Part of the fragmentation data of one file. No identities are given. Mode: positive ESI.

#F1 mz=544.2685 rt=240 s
544.269		100

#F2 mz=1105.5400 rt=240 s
1105.540		100

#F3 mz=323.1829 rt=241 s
323.183		100

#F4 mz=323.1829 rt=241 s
323.183		100
96.838		2
100.011		2
102.742		2
74.119		2
66.588		2
96.617		1

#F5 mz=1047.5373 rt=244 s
1047.537		100

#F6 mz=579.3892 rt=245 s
579.389		100

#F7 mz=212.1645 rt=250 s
212.165		100

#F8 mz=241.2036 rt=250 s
241.204		100

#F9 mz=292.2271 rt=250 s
292.227		100

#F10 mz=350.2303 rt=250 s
350.230		100

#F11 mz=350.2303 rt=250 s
350.230		100
96.835		2
72.600		1
280.152		1
252.157		1

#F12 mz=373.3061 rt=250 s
373.306		100

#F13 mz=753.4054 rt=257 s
753.405		100

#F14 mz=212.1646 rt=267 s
212.165		100

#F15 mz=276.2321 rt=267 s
276.232		100

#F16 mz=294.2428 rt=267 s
294.243		100

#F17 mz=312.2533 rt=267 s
312.253		100

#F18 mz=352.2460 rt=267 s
352.246		100

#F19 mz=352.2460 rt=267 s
352.246		100
194.116		1

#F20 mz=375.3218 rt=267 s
375.322		100

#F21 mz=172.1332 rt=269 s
172.133		100

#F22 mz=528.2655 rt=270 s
528.266		100

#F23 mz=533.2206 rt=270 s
533.221		100

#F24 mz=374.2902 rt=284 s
374.290		100

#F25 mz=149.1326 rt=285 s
149.133		100

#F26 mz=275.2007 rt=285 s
275.201		100

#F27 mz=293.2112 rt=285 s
293.211		100

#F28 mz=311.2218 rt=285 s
311.222		100

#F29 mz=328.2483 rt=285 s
328.248		100

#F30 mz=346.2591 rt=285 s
346.259		100

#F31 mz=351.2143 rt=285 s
351.214		100

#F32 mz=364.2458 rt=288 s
364.246		100

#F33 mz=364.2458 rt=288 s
364.245		100
74.104		2
184.883		2
73.092		2

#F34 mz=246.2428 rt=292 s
246.243		100

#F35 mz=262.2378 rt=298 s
262.238		100

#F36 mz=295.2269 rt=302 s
295.227		100

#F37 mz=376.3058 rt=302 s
376.306		100

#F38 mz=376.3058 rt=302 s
74.099		100
234.046		77
266.136		71
208.013		65

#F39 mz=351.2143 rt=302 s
351.214		100

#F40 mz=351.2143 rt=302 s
351.214		100
96.836		7
279.441		3
72.681		3
133.536		2
290.546		2
218.663		2
281.616		2
53.134		2

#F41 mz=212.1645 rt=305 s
212.165		100

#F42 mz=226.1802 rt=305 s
226.180		100

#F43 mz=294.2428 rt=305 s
294.243		100

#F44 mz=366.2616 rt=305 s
366.262		100

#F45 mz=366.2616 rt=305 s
366.262		100
96.835		2
266.173		1
336.250		1

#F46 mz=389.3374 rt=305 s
389.337		100

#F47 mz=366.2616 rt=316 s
366.262		100

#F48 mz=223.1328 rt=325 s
223.133		100

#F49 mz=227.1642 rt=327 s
227.164		100

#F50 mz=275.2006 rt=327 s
275.201		100

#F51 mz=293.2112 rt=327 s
293.211		100
